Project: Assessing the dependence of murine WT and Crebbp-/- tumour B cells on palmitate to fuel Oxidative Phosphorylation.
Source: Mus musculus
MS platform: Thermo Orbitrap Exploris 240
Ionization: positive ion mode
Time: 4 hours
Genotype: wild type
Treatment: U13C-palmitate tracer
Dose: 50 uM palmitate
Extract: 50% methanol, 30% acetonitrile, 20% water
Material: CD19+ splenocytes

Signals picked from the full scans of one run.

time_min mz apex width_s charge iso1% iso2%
12.27 186.124 4.6e5 5 - - -
12.27 128.071 1.1e5 283 - - -
12.27 212.051 8.4e4 15 - - -
12.30 618.074 5.4e4 9 - - -
12.37 212.108 6.7e4 16 - - -
12.37 706.084 5.8e4 5 - - -
12.38 118.086 6.5e5 9 - - -
12.38 370.001 4.9e4 16 - - -
12.40 212.137 6.8e4 40 - - -
12.42 97.991 1.8e5 266 - - -
12.43 176.122 3.2e5 4 - - -
12.43 618.199 4.8e4 8 - - -
12.46 238.643 1.1e5 40 - - -
12.48 215.094 1.6e5 17 - - -
12.51 118.086 6.2e5 9 - - -
12.51 128.082 1.8e5 277 - - -
12.51 87.055 4.5e4 17 - - -
12.55 186.124 4.5e5 29 - - -
12.55 387.210 3.6e5 14 1 13 -
12.55 175.125 1.6e5 11 - - -
12.55 617.949 1.4e5 11 - - -
12.56 130.098 1.7e5 12 - - -
12.56 425.179 6.1e4 231 - - -
12.58 212.089 3.8e5 19 - - -
12.58 597.295 1.9e5 13 1 24 -
12.58 158.092 1.0e5 15 - - -
12.58 618.199 9.6e4 9 - - -
12.58 217.950 7.9e4 177 - - -
12.58 219.083 5.3e4 14 - - -
12.60 197.101 1.8e5 11 - - -
12.60 295.078 6.7e4 10 - - -
12.60 368.197 6.6e4 11 - - -
12.61 175.124 1.6e5 7 - - -
12.61 388.203 1.0e5 13 - - -
12.63 176.116 3.6e5 12 1 9 -
12.63 175.115 1.8e5 10 - - -
12.63 706.083 7.6e4 22 - - -
12.64 706.227 8.1e4 14 - - -
12.66 127.098 1.4e5 12 - - -
12.66 164.067 5.9e4 63 - - -
12.66 154.044 4.5e4 6 - - -
12.69 212.089 4.0e5 21 - - -
12.69 618.324 4.8e4 12 - - -
12.72 176.123 4.2e5 8 - - -
12.74 276.196 6.9e5 352 - - -
12.74 228.196 4.8e5 499 - - -
12.74 215.094 2.2e5 24 - - -
12.74 353.207 1.8e5 142 - - -
12.74 299.258 1.2e5 5 - - -
12.74 438.379 1.1e5 4 - - -
12.74 366.211 9.2e4 14 - - -
12.74 271.227 8.3e4 10 - - -
12.74 323.175 6.8e4 52 - - -
12.74 297.243 6.7e4 14 - - -
12.74 406.222 6.7e4 8 - - -
12.74 316.285 6.6e4 28 - - -
12.74 482.405 6.3e4 22 - - -
12.74 350.326 6.1e4 10 - - -
12.74 370.186 6.1e4 98 - - -
12.74 526.432 5.8e4 17 - - -
12.74 163.075 5.7e4 15 - - -
12.74 227.164 5.4e4 11 - - -
12.74 419.316 5.4e4 14 - - -
12.74 269.248 4.9e4 65 - - -
12.74 425.363 4.5e4 11 - - -
12.76 100.078 4.5e4 27 - - -
12.79 212.110 5.9e4 13 - - -
12.79 292.643 4.7e4 57 - - -
12.82 161.107 3.4e5 202 - - -
12.82 275.091 1.5e5 181 - - -
12.84 181.097 4.6e4 324 - - -
12.84 617.823 4.6e4 6 - - -
12.85 706.227 6.6e4 14 - - -
12.85 294.134 5.6e4 17 - - -
12.89 118.086 6.7e5 16 - - -
12.92 194.085 8.8e5 7 - - -
12.92 252.049 4.9e4 29 - - -
12.93 198.906 4.6e4 34 - - -
12.97 212.080 6.9e4 13 - - -
13.00 316.162 4.6e4 83 - - -
13.01 118.086 6.2e5 8 - - -
13.01 621.194 5.4e4 11 - - -
13.01 124.041 5.3e4 13 - - -
13.03 618.074 7.0e4 11 - - -
13.05 102.055 3.2e5 19 - - -
13.05 175.123 1.7e5 177 - - -
13.06 215.094 1.8e5 35 1 13 -
13.08 118.086 6.3e5 10 - - -
13.08 618.325 6.2e4 12 - - -
13.13 621.570 8.7e4 12 - - -
13.13 212.054 6.2e4 71 - - -
13.14 212.089 4.4e5 29 - - -
13.14 100.074 5.7e4 44 - - -
13.16 186.124 4.3e5 48 - - -
13.17 194.085 9.2e5 14 - - -
13.17 124.041 5.6e4 17 - - -
13.19 710.507 6.2e4 6 - - -
13.22 482.551 5.7e4 14 - - -
13.24 617.823 6.7e4 17 - - -
13.26 621.695 7.0e4 12 - - -
